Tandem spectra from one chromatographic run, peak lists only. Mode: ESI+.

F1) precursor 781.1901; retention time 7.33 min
* 105.0429,10
* 122.0703,13
* 223.0485,7
* 224.0466,6
* 227.0040,7
* 299.0493,12
* 355.0626,23
* 356.0637,11
* 357.0608,16
* 358.0569,6
* 359.0232,5
* 361.0168,8
* 371.0914,14
* 372.0909,6
* 663.4564,8
* 781.1917,100

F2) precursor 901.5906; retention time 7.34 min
* 194.9852,1
* 537.4854,1
* 571.3036,1
* 731.4910,1
* 739.4591,1
* 901.5905,100

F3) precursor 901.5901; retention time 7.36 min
* 194.9846,3
* 198.9577,1
* 370.2569,1
* 731.4854,2
* 732.4883,1
* 739.4409,1
* 739.5197,1
* 901.5916,100

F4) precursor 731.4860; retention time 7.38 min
* 194.9839,100
* 195.9883,3
* 299.2506,3
* 537.4852,14
* 538.4908,7
* 559.4720,3
* 686.4359,4
* 687.4453,14
* 688.4528,2
* 731.4833,13

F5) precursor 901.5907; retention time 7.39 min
* 194.9863,2
* 198.9518,1
* 369.2602,1
* 537.4731,1
* 731.4828,1
* 732.4814,1
* 739.4803,1
* 901.5897,100

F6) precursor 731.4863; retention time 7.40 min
* 194.9842,100
* 195.9880,3
* 196.9868,4
* 299.2439,2
* 537.4880,15
* 538.4883,6
* 559.4661,3
* 565.4509,2
* 686.4446,3
* 687.4395,11
* 688.4545,3
* 731.4874,14

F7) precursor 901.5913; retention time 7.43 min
* 194.9830,6
* 359.0141,1
* 537.4904,2
* 565.4413,1
* 731.4903,5
* 732.4965,1
* 739.4418,2
* 739.5043,4
* 740.4977,2
* 761.4677,2
* 901.5900,100

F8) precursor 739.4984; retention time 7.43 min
* 194.9872,2
* 198.9567,6
* 216.9729,1
* 217.0128,1
* 299.2463,1
* 435.2715,1
* 436.2678,1
* 469.2791,2
* 470.2758,1
* 475.2399,1
* 497.2704,25
* 498.2682,6
* 499.2711,1
* 515.2775,1
* 523.4691,1
* 563.4662,3
* 564.4688,3
* 685.4398,1
* 737.4674,1
* 739.5010,100

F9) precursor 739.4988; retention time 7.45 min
* 190.8846,2
* 194.9851,2
* 197.0571,1
* 198.9559,6
* 216.9675,1
* 284.9966,1
* 299.2493,2
* 321.2296,1
* 423.1849,1
* 441.1981,1
* 453.2760,1
* 469.2748,2
* 475.2430,1
* 497.2700,23
* 498.2730,7
* 499.2740,1
* 563.4644,3
* 564.4724,1
* 565.5179,1
* 737.4401,1
* 737.5270,1
* 739.4980,100

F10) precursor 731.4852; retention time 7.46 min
* 194.9841,100
* 195.9871,4
* 299.2472,9
* 537.4874,14
* 538.4865,5
* 539.4929,2
* 559.4638,5
* 565.4390,5
* 687.4427,9
* 729.4631,2
* 731.4808,15

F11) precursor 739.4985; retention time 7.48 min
* 95.0560,1
* 190.8762,2
* 194.9857,3
* 198.9561,14
* 216.9685,3
* 423.1853,2
* 445.2221,1
* 453.2737,3
* 469.2715,2
* 497.2694,23
* 498.2704,7
* 499.2791,1
* 523.4633,1
* 563.4672,5
* 564.4681,3
* 565.4462,2
* 565.5113,2
* 683.3813,1
* 737.4227,1
* 739.4986,100

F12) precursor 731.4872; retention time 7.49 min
* 176.9730,2
* 194.9840,100
* 195.9883,4
* 299.2448,4
* 369.2568,3
* 537.4855,11
* 538.4890,7
* 559.4643,4
* 565.4435,2
* 566.4464,4
* 687.4412,4
* 729.4614,2
* 731.4835,12

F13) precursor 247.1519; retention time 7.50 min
* 70.0321,2
* 107.0316,10
* 120.0536,5
* 124.0612,100
* 125.0617,6
* 148.0644,27
* 154.0487,3
* 165.0923,12
* 206.1226,2

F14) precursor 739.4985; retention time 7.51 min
* 190.8830,1
* 194.9866,1
* 198.9559,11
* 216.9641,1
* 301.2499,1
* 423.1819,2
* 469.2781,2
* 497.2195,3
* 497.2667,26
* 498.2713,6
* 499.2757,3
* 523.4729,1
* 551.5128,1
* 563.4636,3
* 564.4701,2
* 565.4436,1
* 683.3817,1
* 736.4798,1
* 737.4445,1
* 737.5247,1
* 739.4993,100

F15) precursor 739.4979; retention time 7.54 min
* 190.8808,5
* 196.9764,4
* 198.9571,32
* 216.9686,9
* 283.2502,9
* 287.1830,4
* 299.2455,3
* 311.2816,4
* 340.3096,4
* 437.1748,4
* 475.2406,4
* 497.2231,3
* 497.2698,20
* 551.5026,4
* 563.4553,8
* 737.4080,4
* 739.4927,100

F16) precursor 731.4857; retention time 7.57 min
* 137.1098,3
* 194.9840,100
* 195.9876,2
* 207.1934,2
* 369.2531,4
* 537.4897,16
* 538.4903,5
* 539.4957,3
* 559.4634,3
* 577.4705,2
* 729.4756,3
* 731.4854,13

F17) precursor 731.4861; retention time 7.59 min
* 95.0577,2
* 108.9995,3
* 109.0743,3
* 111.0901,2
* 123.0907,2
* 151.1264,2
* 176.9714,3
* 194.9845,100
* 195.9897,4
* 369.2591,4
* 370.2600,3
* 535.4700,2
* 537.4889,13
* 538.4924,6
* 559.4662,2
* 731.4881,15

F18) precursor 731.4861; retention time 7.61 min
* 95.0555,2
* 123.0901,3
* 137.1075,2
* 145.0252,5
* 176.9736,2
* 194.9844,100
* 195.9873,7
* 299.2462,2
* 369.2563,2
* 537.4855,11
* 538.4921,7
* 539.4862,4
* 559.4570,4
* 687.4414,2
* 728.0211,2
* 729.4145,2
* 729.4754,3
* 731.4866,14

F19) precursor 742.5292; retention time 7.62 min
* 184.8673,5
* 194.9832,46
* 198.9561,48
* 216.9683,6
* 255.2175,55
* 283.2505,100
* 284.2543,26
* 311.2841,39
* 312.2818,23
* 313.2843,4
* 340.3108,34
* 341.3124,14
* 352.2712,5
* 363.1622,6
* 368.3427,12
* 380.3051,10
* 423.1882,5
* 475.2466,7
* 475.2913,5
* 497.2229,5
* 551.5038,10
* 579.4622,26
* 580.4596,4
* 618.5445,7
* 683.3926,9
* 739.4507,62
* 740.4585,16
* 742.5295,51

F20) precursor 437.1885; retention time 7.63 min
* 209.0581,5
* 267.1017,5
* 435.1969,5
* 437.1878,100

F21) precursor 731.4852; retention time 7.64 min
* 123.0906,2
* 194.9845,100
* 195.9894,3
* 299.2448,2
* 537.4878,16
* 538.4931,10
* 559.4720,5
* 648.5506,13
* 649.5510,5
* 687.4504,3
* 728.0161,3
* 731.4867,14

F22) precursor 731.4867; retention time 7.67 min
* 194.9838,100
* 195.9872,6
* 370.3172,3
* 475.2434,3
* 537.4870,17
* 538.4929,5
* 559.4631,4
* 648.5573,23
* 649.5553,9
* 728.5201,3
* 729.4641,2
* 731.4801,10

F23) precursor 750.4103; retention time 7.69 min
* 194.9842,5
* 198.9543,14
* 283.2493,3
* 579.4562,11
* 580.4621,5
* 709.3810,100
* 710.3857,48
* 711.3803,56
* 712.3839,22
* 713.3889,2

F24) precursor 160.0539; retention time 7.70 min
* 89.0082,5
* 103.0247,9
* 115.0267,17
* 116.0260,6
* 117.0312,24
* 130.0396,100
* 131.0476,11
* 132.0546,21
* 142.0409,12
* 143.0472,19
* 158.0577,6
* 160.0537,19

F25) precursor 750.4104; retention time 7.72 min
* 198.9560,14
* 497.2574,2
* 579.4589,9
* 580.4605,2
* 709.3833,100
* 710.3859,41
* 711.3816,56
* 712.3853,20
* 713.3881,3

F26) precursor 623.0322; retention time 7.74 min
* 269.9254,4
* 289.9314,7
* 290.9135,4
* 331.9450,11
* 333.9400,5
* 351.9532,8
* 353.9466,5
* 373.9573,4
* 393.9637,21
* 395.9601,4
* 413.9710,12
* 415.9674,13
* 455.9824,18
* 457.9808,4
* 475.9905,20
* 477.9865,39
* 540.0039,100
* 541.0059,9
* 558.0153,32
* 623.0323,87

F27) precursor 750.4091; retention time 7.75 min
* 198.9549,12
* 216.9658,2
* 579.4598,9
* 693.3488,3
* 709.3832,100
* 710.3832,51
* 711.3818,55
* 712.3831,25
* 713.3832,5
* 750.4098,2

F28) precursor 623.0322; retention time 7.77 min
* 269.9232,5
* 289.9322,8
* 291.9255,5
* 309.9428,4
* 329.9500,5
* 331.9460,8
* 351.9537,9
* 352.9359,4
* 353.9488,7
* 373.9560,4
* 393.9639,23
* 395.9587,5
* 413.9716,16
* 415.9660,15
* 455.9831,20
* 457.9784,7
* 475.9882,22
* 477.9859,39
* 478.9863,4
* 540.0041,100
* 541.0070,9
* 558.0154,32
* 623.0314,91

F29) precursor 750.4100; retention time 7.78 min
* 198.9560,8
* 693.3497,3
* 709.3821,100
* 710.3865,56
* 711.3822,50
* 712.3850,26
* 713.3854,4

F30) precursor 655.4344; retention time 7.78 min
* 121.9987,4
* 181.0637,4
* 255.1212,4
* 256.1266,4
* 283.2525,18
* 284.2498,4
* 311.2861,5
* 344.2135,4
* 418.2368,5
* 445.2647,27
* 446.2670,9
* 460.2902,93
* 461.2940,41
* 462.2939,12
* 478.2994,5
* 655.4341,100

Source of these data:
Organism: Micrococcus sp.
Instrument: impact HD
Preparation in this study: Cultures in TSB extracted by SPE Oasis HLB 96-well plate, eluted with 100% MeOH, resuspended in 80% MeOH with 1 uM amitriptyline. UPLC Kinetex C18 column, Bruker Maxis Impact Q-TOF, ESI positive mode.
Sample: extract: SPE HLB, 100% MeOH elution; medium: TSB; material: culture extract of skin isolate; setting: human skin isolate
Project: Human Skin Microbiome Isolates
MassIVE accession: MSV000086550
